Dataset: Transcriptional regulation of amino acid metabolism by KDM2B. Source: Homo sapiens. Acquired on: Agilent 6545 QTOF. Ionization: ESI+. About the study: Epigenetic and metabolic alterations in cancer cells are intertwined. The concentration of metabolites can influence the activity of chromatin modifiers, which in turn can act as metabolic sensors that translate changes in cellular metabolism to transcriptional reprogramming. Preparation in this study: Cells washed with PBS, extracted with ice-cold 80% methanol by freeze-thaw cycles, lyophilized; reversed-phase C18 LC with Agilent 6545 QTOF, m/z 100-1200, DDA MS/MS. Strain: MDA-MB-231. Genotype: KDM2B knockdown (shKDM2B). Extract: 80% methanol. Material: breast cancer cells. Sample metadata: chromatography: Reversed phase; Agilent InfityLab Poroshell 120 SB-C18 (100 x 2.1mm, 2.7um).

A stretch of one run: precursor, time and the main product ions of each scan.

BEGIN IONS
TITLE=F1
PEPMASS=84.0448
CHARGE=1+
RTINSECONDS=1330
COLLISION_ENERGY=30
55.0552 3
56.0503 22
56.9660 1
69.9058 2
71.9531 1
77.0634 1
84.0447 100
END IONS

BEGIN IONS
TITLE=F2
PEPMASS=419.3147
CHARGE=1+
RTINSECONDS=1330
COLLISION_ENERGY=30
57.0710 43
58.0744 1
71.0864 100
72.0899 3
75.9584 1
85.1018 51
86.1054 1
149.0231 78
150.0273 5
167.0332 3
312.8156 1
END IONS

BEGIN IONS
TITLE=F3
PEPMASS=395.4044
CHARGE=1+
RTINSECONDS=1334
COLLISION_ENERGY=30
57.0710 100
59.0322 25
71.0864 82
73.9721 16
75.0265 54
77.0064 37
79.0217 32
85.1018 65
91.0577 26
93.0367 39
112.9589 16
117.0738 59
135.0849 24
146.9606 17
186.0397 17
238.1563 19
272.3315 19
312.1660 17
322.8147 20
368.8162 27
END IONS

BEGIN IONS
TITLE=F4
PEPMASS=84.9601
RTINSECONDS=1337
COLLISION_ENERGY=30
56.0503 100
56.9656 12
67.0552 7
71.9525 14
84.9605 40
END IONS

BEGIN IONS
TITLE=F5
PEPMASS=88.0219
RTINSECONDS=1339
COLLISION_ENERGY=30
56.0502 3
58.0660 3
59.0502 3
68.0504 2
70.0657 100
72.9987 9
END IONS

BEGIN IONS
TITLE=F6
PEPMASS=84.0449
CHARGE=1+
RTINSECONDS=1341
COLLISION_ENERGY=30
55.0552 2
56.0503 20
56.9656 1
71.9525 1
84.0448 100
END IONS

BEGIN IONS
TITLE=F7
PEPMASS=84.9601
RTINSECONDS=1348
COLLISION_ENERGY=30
56.0503 100
56.9656 9
60.0659 3
67.0552 9
71.9526 14
84.9605 41
END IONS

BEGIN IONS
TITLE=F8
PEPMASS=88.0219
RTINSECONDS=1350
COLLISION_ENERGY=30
56.0503 4
58.0660 3
59.0502 2
68.0504 2
70.0657 100
72.9988 10
END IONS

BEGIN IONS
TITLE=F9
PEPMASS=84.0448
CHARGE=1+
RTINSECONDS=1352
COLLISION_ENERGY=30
53.0032 1
55.0551 3
56.0503 21
57.0345 1
69.9035 3
71.9525 1
84.0448 100
END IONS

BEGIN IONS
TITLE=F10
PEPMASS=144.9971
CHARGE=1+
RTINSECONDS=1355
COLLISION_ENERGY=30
66.9787 37
130.9815 54
141.8752 31
144.9984 100
END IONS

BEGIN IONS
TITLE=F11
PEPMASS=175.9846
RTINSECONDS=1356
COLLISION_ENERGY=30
57.0709 1
62.9903 1
72.9379 1
74.9384 1
77.0057 2
84.9598 1
86.0069 2
88.0222 100
89.0254 3
90.0176 1
94.0657 1
95.0160 2
98.9845 1
113.9641 1
114.9570 11
115.9644 6
116.9717 6
117.9801 11
118.9622 1
128.9510 2
130.0326 88
131.0361 5
132.0285 1
132.9673 4
137.0630 1
143.9591 2
146.9943 1
149.0233 1
161.0086 5
161.9691 2
END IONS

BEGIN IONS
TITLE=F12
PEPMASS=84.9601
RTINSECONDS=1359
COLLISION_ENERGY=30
56.0503 100
56.9656 10
64.9883 3
67.0552 6
71.9525 9
84.9604 52
END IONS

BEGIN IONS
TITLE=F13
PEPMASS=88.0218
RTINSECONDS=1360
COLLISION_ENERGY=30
56.0503 4
59.0498 3
68.0504 2
69.0707 2
70.0657 100
72.9988 10
END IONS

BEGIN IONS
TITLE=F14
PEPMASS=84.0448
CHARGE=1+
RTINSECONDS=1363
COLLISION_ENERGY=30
53.0028 1
55.0552 3
56.0503 21
56.9656 1
60.0178 1
69.9033 4
71.9525 1
84.0448 100
END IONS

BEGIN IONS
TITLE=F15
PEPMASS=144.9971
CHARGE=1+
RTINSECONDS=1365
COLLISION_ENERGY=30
99.0453 45
108.0819 29
130.9815 65
144.9984 100
END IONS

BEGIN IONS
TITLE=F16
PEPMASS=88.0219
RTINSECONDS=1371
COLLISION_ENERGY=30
56.0502 4
58.0660 3
69.0707 3
70.0657 100
72.9988 12
END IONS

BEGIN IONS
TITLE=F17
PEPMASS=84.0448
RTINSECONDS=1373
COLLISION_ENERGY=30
55.0551 3
56.0503 21
56.9660 1
58.0634 1
67.9414 1
71.9525 1
84.0448 100
END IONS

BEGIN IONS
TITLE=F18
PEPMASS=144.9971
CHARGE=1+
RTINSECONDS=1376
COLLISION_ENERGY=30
98.0608 37
118.9671 41
130.9815 53
144.9984 100
END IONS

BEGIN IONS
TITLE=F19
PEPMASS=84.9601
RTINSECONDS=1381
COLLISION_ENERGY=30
56.0503 100
56.9656 11
67.0552 6
68.0254 3
71.9526 16
84.9605 45
END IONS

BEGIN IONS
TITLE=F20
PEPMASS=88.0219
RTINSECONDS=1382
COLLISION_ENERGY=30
56.0502 5
58.0660 3
70.0657 100
72.9988 8
END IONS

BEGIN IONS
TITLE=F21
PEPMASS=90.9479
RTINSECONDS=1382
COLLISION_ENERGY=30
55.9354 8
58.0299 7
60.0452 12
65.0395 8
72.0818 100
72.9379 46
73.0527 7
END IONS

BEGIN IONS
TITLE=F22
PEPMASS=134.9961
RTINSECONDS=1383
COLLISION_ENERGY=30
55.9354 28
57.8997 20
72.1056 34
84.9605 54
95.0503 46
95.9121 21
97.0083 24
107.0493 100
130.9303 20
END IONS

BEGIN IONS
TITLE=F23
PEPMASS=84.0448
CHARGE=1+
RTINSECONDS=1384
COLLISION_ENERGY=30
55.0552 2
56.0503 21
56.9656 1
69.9019 3
71.9525 2
84.0448 100
END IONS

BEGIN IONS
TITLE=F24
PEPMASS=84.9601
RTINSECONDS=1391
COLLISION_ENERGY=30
56.0503 100
56.9656 12
60.0553 3
67.0547 4
69.0615 3
71.9525 9
84.9605 44
END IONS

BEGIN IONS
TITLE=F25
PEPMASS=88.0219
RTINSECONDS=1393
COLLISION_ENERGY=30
56.0503 4
58.0660 3
60.0452 2
68.0504 2
70.0657 100
72.9987 10
END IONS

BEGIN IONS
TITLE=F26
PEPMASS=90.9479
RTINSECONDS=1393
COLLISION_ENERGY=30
55.9354 10
59.0309 7
60.0452 7
72.0817 100
72.9380 54
73.0527 9
74.9994 6
END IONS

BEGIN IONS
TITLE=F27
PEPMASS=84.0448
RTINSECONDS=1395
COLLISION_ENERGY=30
51.0759 1
52.0159 1
53.0032 1
55.0552 2
56.0503 19
56.9656 1
64.0437 1
69.0821 1
71.9525 1
84.0447 100
END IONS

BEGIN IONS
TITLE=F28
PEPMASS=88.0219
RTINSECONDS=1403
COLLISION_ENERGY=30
56.0502 4
58.0660 3
68.0504 2
70.0657 100
72.9988 9
END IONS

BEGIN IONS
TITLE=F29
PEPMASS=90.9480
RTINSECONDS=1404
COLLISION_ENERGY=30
55.9354 7
60.0452 9
70.0663 7
72.0818 100
72.9380 39
73.0852 9
END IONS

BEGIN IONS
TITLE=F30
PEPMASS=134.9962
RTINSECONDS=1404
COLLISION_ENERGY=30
55.9350 47
84.9605 82
90.9482 27
95.0494 50
107.0492 100
END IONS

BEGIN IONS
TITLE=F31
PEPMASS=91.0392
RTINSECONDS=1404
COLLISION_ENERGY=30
55.9350 23
65.0395 11
70.0657 16
72.0818 100
72.9378 46
91.0394 67
END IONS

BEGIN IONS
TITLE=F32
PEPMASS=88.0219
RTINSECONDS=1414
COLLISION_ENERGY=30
56.0504 5
58.0660 2
69.0707 2
70.0657 100
72.9988 9
END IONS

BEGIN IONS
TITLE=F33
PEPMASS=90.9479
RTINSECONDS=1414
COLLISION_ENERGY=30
55.9354 12
57.0484 6
60.0452 6
65.0395 7
70.0663 7
72.0816 100
72.9378 37
73.0533 7
74.9945 8
78.9511 7
END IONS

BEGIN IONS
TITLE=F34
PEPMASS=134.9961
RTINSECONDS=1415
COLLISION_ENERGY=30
55.9354 54
82.9757 26
84.9605 81
91.0552 35
95.0494 61
107.0492 100
END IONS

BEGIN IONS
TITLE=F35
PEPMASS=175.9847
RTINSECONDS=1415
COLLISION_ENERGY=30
62.9908 1
74.9384 1
77.0064 1
86.0062 3
88.0222 100
89.0258 3
90.0184 2
94.0657 1
95.0169 2
114.9570 7
115.9641 4
116.9717 4
117.9799 8
118.9634 1
128.9510 1
130.0326 87
131.0360 5
132.0285 1
132.9673 3
143.9591 1
161.0089 4
161.9688 2
END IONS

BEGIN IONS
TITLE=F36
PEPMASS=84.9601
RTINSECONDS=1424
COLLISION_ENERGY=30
56.0503 100
56.9656 9
67.0552 8
71.9524 17
84.9605 55
END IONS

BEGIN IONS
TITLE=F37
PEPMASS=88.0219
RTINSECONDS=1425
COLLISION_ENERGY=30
56.0503 4
58.0659 3
68.0504 3
70.0657 100
72.9989 9
END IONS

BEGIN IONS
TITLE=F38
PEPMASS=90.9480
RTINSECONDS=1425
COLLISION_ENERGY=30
55.9354 14
60.0456 14
65.0395 7
70.0663 7
71.9299 5
72.0817 100
72.9379 30
73.0846 8
END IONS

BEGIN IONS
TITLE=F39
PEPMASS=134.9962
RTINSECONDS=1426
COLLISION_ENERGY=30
72.1032 54
84.9605 98
95.0494 28
107.0502 100
END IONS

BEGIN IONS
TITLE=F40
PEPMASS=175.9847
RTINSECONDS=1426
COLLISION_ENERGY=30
57.0709 1
62.9903 2
74.9384 1
77.0064 1
81.0009 1
86.0069 2
88.0223 100
89.0258 3
90.0176 3
94.0657 1
95.0169 2
98.9845 2
114.9561 10
115.9644 7
116.9718 4
117.9801 11
130.0327 88
131.0366 4
132.0285 2
132.9673 4
133.9749 1
137.0630 1
143.9591 2
149.0233 1
161.0095 6
161.9691 2
END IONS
